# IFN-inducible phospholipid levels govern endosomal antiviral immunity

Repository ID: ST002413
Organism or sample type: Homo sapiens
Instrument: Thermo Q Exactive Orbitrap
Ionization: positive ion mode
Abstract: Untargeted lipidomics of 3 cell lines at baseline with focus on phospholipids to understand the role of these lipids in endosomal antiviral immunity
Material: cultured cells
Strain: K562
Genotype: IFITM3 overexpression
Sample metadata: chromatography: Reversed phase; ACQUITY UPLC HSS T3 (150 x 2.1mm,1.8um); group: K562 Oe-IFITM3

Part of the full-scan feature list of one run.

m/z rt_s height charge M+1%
187.1266 209 7.5e3 - -
141.0913 209 7.1e3 - -
280.9088 209 5.9e3 - -
204.1137 209 5.8e3 - -
203.0341 211 1.8e4 - -
367.2382 211 5.6e4 1 27
246.1491 211 1.6e4 - -
216.1597 211 5.8e3 - -
169.1775 212 6.5e3 - -
181.0649 213 3.6e4 - -
205.1107 213 6.6e3 - -
151.1232 213 6.2e3 - -
298.2379 215 1.0e4 - -
184.0570 215 7.9e3 - -
392.2878 215 7.6e3 - -
278.1277 215 7.0e3 - -
644.9317 215 6.4e3 - -
362.9573 215 6.0e3 - -
423.2889 216 1.5e4 - -
496.9004 216 7.8e3 - -
171.1323 216 6.8e3 - -
238.0611 216 5.7e3 - -
241.1225 216 1.5e4 - -
143.1456 216 7.1e3 - -
142.1446 216 6.2e3 - -
126.0914 216 6.2e3 - -
401.3411 218 1.4e4 - -
276.2689 218 1.0e4 - -
204.0525 218 8.7e3 - -
220.9712 218 8.2e3 - -
256.2272 218 7.7e3 - -
218.1906 218 7.3e3 - -
426.3426 220 1.0e4 - -
223.1694 220 9.4e3 - -
235.2015 220 6.5e3 - -
273.1675 220 6.1e3 - -
330.3116 222 1.4e4 - -
127.1183 222 5.9e3 - -
182.1654 222 6.5e3 - -
240.2322 223 9.7e4 1 15
365.2778 223 2.6e4 - -
141.1339 223 9.8e3 - -
401.3494 224 4.2e4 - -
176.1436 224 1.0e4 - -
262.1501 224 1.0e4 - -
127.1276 224 6.8e3 - -
155.1476 225 1.8e4 - -
306.2043 225 6.9e3 - -
155.2084 225 5.8e3 - -
327.1002 226 7.6e4 - -
352.1528 226 5.3e4 - -
188.1647 226 3.9e4 - -
351.1189 226 3.2e4 - -
447.2198 226 2.0e4 - -
447.1095 226 1.9e4 - -
302.1963 226 1.8e4 - -
409.1034 226 1.6e4 - -
469.1146 226 9.2e3 - -
239.2007 226 8.8e3 - -
139.0503 226 8.7e3 - -
221.1538 226 7.5e3 - -
732.5459 226 7.0e3 - -
242.1904 226 6.3e3 - -
253.1802 226 6.3e3 - -
242.0894 226 6.1e3 - -
257.2670 226 6.0e3 - -
393.1293 227 1.7e4 - -
424.3633 227 1.2e4 - -
211.1937 227 1.1e4 - -
185.1287 227 7.7e3 - -
169.1775 227 7.7e3 - -
208.1334 227 6.7e3 - -
183.1494 227 6.4e3 - -
132.1810 227 5.8e3 - -
431.0856 227 4.6e4 - -
395.3117 227 2.7e4 - -
396.1040 227 1.3e4 - -
209.1537 227 1.3e4 - -
225.1850 227 7.9e3 - -
359.2401 227 7.5e3 - -
202.0004 227 6.6e3 - -
612.4130 227 6.3e3 - -
300.9135 229 1.0e4 - -
176.0232 229 6.8e3 - -
142.0864 231 5.7e3 - -
126.0915 231 6.0e3 - -
169.1770 231 5.9e3 - -
186.1854 233 8.6e3 - -
277.2163 233 6.1e3 - -
387.1931 233 7.8e4 - -
359.3269 233 2.4e4 - -
186.9121 233 1.3e4 - -
180.9040 233 1.2e4 - -
207.1382 233 6.4e3 - -
132.1333 234 1.7e4 - -
384.7723 234 1.0e4 - -
284.8889 234 9.5e3 - -
256.9605 234 8.6e3 - -
199.1695 234 7.6e3 - -
132.1219 234 6.0e3 - -
